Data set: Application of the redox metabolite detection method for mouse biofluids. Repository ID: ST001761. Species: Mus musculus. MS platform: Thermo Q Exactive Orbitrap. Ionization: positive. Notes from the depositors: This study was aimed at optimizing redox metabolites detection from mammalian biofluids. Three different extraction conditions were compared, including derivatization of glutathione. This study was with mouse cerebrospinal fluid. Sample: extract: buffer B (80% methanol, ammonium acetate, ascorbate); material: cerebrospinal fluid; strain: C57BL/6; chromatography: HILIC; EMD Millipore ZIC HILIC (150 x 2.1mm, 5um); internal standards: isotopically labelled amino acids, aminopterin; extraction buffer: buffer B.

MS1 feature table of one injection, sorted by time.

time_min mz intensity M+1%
20.19 125.060 1.6e4 -
20.19 524.819 1.4e4 -
20.19 247.226 1.3e4 -
20.22 334.873 4.0e4 -
20.22 430.823 3.3e4 -
20.22 284.920 3.3e4 -
20.22 268.902 2.6e4 -
20.22 388.850 2.5e4 -
20.22 496.794 2.1e4 -
20.22 251.070 1.9e4 -
20.22 185.092 1.8e4 -
20.22 384.879 1.7e4 -
20.22 167.143 1.6e4 -
20.22 374.866 1.5e4 -
20.22 173.165 1.5e4 -
20.22 174.112 1.4e4 -
20.22 129.127 1.4e4 -
20.24 202.933 1.9e4 -
20.24 422.864 1.4e4 -
20.24 194.154 1.4e4 -
20.27 478.793 3.1e4 -
20.27 562.766 2.2e4 -
20.27 195.088 1.7e4 -
20.27 131.162 1.6e4 -
20.27 340.915 1.6e4 -
20.30 434.830 2.5e4 -
20.30 258.888 2.4e4 -
20.30 518.785 2.0e4 -
20.30 308.855 1.8e4 -
20.30 200.951 1.5e4 -
20.30 298.922 1.4e4 -
20.30 293.174 1.2e4 -
20.32 324.859 5.3e4 -
20.32 177.112 1.7e4 -
20.32 136.076 1.5e4 -
20.32 256.904 1.5e4 -
20.32 422.837 1.5e4 -
20.32 137.132 1.4e4 -
20.32 112.076 1.3e4 -
20.35 412.821 3.9e4 -
20.35 404.824 2.1e4 -
20.35 143.070 1.8e4 -
20.37 372.829 5.4e4 -
20.37 150.091 1.9e4 -
20.37 362.869 1.4e4 -
20.37 186.918 1.3e4 -
20.37 155.081 1.3e4 -
20.40 145.931 2.4e4 -
20.40 494.767 2.0e4 -
20.40 284.221 1.5e4 -
20.40 154.123 1.5e4 -
20.40 284.875 1.3e4 -
20.40 214.939 1.0e4 -
20.42 340.833 3.4e4 -
20.42 268.863 3.4e4 -
20.42 406.804 2.3e4 -
20.45 202.892 1.8e4 -
20.45 131.107 1.7e4 -
20.45 91.054 1.5e4 -
20.45 247.226 1.4e4 -
20.47 388.803 3.5e4 -
20.47 446.796 1.8e4 -
20.47 183.168 1.5e4 -
20.47 322.294 1.4e4 -
20.47 305.251 1.4e4 -
20.50 300.841 4.0e4 -
20.50 152.924 1.8e4 -
20.50 232.040 1.6e4 -
20.50 535.264 1.5e4 -
20.50 214.180 1.3e4 -
20.50 212.941 1.2e4 -
20.52 156.945 4.7e4 -
20.52 216.868 3.2e4 -
20.52 251.054 2.2e4 -
20.52 366.821 1.6e4 -
20.52 204.915 1.5e4 -
20.52 760.217 1.5e4 -
20.52 251.164 1.3e4 -
20.52 476.794 1.3e4 -
20.52 221.074 1.3e4 -
20.52 109.076 1.2e4 -
20.55 222.917 2.9e4 -
20.55 428.795 2.6e4 -
20.55 454.813 2.3e4 -
20.55 284.837 2.1e4 -
20.55 83.060 1.8e4 -
20.55 356.889 1.6e4 -
20.55 125.038 1.6e4 -
20.55 165.091 1.5e4 -
20.55 138.103 1.5e4 -
20.55 398.817 1.4e4 -
20.55 111.080 1.3e4 -
20.57 178.903 5.4e4 -
20.57 322.831 5.1e4 -
20.57 178.873 3.4e4 -
20.57 194.877 2.5e4 -
20.57 191.128 2.3e4 -
20.57 326.146 1.8e4 -
20.57 405.299 1.7e4 -
20.57 258.883 1.2e4 -
